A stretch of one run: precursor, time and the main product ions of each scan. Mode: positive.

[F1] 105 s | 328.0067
strong (>30%): 162.0548 282.0287
medium (5-30%): 149.0593 163.0580 202.0177 210.0429 220.0274 238.0381 254.0342 256.0490 257.0686 264.0173 300.0120 328.0056

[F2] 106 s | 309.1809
strong (>30%): 130.0855 162.0539 238.0384 282.0285 309.1809
medium (5-30%): 84.0806 96.0445 141.0539 169.0497 210.0427 228.0552 256.0500 264.0187 300.0370

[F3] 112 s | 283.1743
strong (>30%): 199.0279 217.0388 235.0496
medium (5-30%): 155.0372 181.0177 197.0160 215.0224 215.0580 233.0716 237.0360 241.0390 259.0471 265.1423 267.1729

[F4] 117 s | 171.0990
strong (>30%): 111.0072
medium (5-30%): 68.9963 81.0332 84.9582 88.9536 91.0539 105.0460 107.0475 109.0291 120.0246 126.0300 127.0356 141.0544 151.0386

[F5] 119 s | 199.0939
strong (>30%): 174.9817 176.9809
medium (5-30%): 105.0350 106.9923 107.0485 120.9515 125.0027 138.9612 140.9580 153.0229 156.9705 158.9702 187.0289 194.9918

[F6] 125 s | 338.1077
strong (>30%): 203.0587 215.0219 221.0722 235.0487 294.9187 312.9300 338.1078
medium (5-30%): 105.0339 137.0586 178.9993 217.0319 233.0729 276.9111 290.8973

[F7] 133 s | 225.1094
strong (>30%): 156.9728 174.9847 184.9689 207.1497 225.1103
medium (5-30%): 105.0350 137.1109 138.9645 149.0604 151.1197 167.0315 176.9784 179.1541 209.1639

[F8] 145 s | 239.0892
strong (>30%): 175.1224 221.1288
medium (5-30%): 105.0339 107.0603 109.0731 119.0603 123.0913 134.0952 147.0911 151.1210 163.0768 176.1251 236.9453 237.1588

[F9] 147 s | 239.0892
strong (>30%): 105.0335 107.0600 175.1235 221.1286
medium (5-30%): 119.0595 134.0929 147.0914 151.1231 163.0745 176.1270 215.0240 219.1493 236.9475 237.1599

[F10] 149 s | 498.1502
strong (>30%): 185.0806
medium (5-30%): 133.0492 153.0540 154.0626 170.0560 186.0842 197.0806 209.0816 227.0919 251.1277 268.0720 281.1022 283.1516 317.0879

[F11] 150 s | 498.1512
strong (>30%): 185.0808
medium (5-30%): 133.0500 153.0533 154.0627 167.0697 170.0558 186.0826 197.0811 209.0810 227.0905 251.1233 263.0912 283.1526 317.0851

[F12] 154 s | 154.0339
strong (>30%): 128.0487 129.0561 130.0620 146.0596
medium (5-30%): 95.0483 102.0449 104.0490 105.0454 121.0338 126.0430 131.0355 132.0450 133.0512 144.0433

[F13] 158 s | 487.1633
strong (>30%): 209.0784 301.0733
medium (5-30%): 210.0810 302.0761
weak (<5%): 226.0261 241.1432 261.0652 266.0346 303.0706

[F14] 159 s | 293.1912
strong (>30%): 102.0911 123.1162 145.0488 202.1072
medium (5-30%): 81.0691 84.0802 99.0442 101.0224 128.1056 146.0583 193.1393 203.1117 217.0750 266.0316

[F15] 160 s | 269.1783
strong (>30%): 251.1752
medium (5-30%): 105.0692 107.0856 119.0856 133.1008 145.1006 177.0440 195.0536 207.1469 217.0747 233.1631 252.1776 267.1207 267.1561

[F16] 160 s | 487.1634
strong (>30%): 209.0783 301.0740
medium (5-30%): 210.0828 261.0663 302.0747 303.0725
weak (<5%): 226.0260 233.0769 241.1409 243.0543 267.1215 299.1450 428.8551 485.2007

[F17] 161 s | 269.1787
strong (>30%): 251.1751
medium (5-30%): 105.0702 107.0847 133.1009 147.1164 159.0325 173.1329 177.0435 195.0547 207.1491 233.1635 252.1777 267.1215 267.1596

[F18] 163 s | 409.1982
strong (>30%): 391.1943 407.1906 409.1977
medium (5-30%): 164.1081 212.1297 230.1379 323.1970 392.1970
weak (<5%): 86.0952 196.1337 347.1678 353.2086 371.2204 393.1993

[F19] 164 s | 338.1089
strong (>30%): 84.0821 130.0872 151.0398 175.1263 180.1024 276.9093 294.9185 312.9281 319.1667 320.1945 321.1880 323.2013 336.1883 338.1077

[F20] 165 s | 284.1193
strong (>30%): 172.0596 265.1427
medium (5-30%): 144.0659 177.1406 191.1552 205.1332 215.0593 219.1510 237.1608 247.1418 248.1421 266.1460 267.1695 282.1414

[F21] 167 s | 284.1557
strong (>30%): 265.1422 284.1563
medium (5-30%): 136.0749 144.0671 153.0543 172.0608 177.1391 215.0626 217.0751 233.0672 247.1329 266.1432 267.1700 282.1392

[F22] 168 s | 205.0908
strong (>30%): 100.9909 119.0019 126.0437 137.0127 139.0521 145.0172 161.0655 163.0277 181.0395 183.0780 189.0448
medium (5-30%): 113.0356 148.0574 205.0925

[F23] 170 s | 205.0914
strong (>30%): 119.0015 126.0442 139.0522 145.0176 161.0646 163.0278 181.0382 189.0442
medium (5-30%): 100.9909 113.0356 137.0122 161.0122 183.0783 205.0929

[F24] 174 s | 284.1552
strong (>30%): 265.1424
medium (5-30%): 105.0692 109.0746 159.0330 177.0426 195.0548 220.1344 247.1778 264.1578 265.1912 266.1440 282.1399 282.1714 284.1549

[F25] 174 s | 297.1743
strong (>30%): 261.1588 279.1722 295.0728 297.1740
medium (5-30%): 181.0506 197.0132 207.1504 215.0238 222.0794 233.1651 251.1765 262.1662 280.1740 295.1571

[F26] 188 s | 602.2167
strong (>30%): 249.1137
medium (5-30%): 250.1169
weak (<5%): 167.0707 187.0754 219.1013 233.1151 237.1165 251.1249 267.1244 291.1237 320.1044 495.1571 590.1995 602.2175

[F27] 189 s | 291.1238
strong (>30%): 179.0033 197.0125 215.0244 291.1249
medium (5-30%): 123.0433 139.0529 160.9923 161.0652 163.0296 189.0455 207.0553 225.0894 251.0831 269.1171

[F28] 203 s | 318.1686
strong (>30%): 105.0340 149.0605 181.0501 207.0559 237.0299 245.0733 251.0817 270.2085 315.6627
medium (5-30%): 150.0659 163.0301 233.0718 252.1994 277.0981

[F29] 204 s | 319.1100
strong (>30%): 167.0726 181.0512 196.0985 227.0615 240.0857 245.0714 246.1394 247.1460 257.1685 263.0831 301.1568
medium (5-30%): 98.9768 150.0919 241.1000

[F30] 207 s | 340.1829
strong (>30%): 105.0353 136.0761 164.0733 167.0721 181.0509 181.1714 207.0563 233.0734 240.0872 251.0819 315.6616 337.6752 338.1755 340.1842

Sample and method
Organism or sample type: Homo sapiens
Acquired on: impact
Material: Urine
Method: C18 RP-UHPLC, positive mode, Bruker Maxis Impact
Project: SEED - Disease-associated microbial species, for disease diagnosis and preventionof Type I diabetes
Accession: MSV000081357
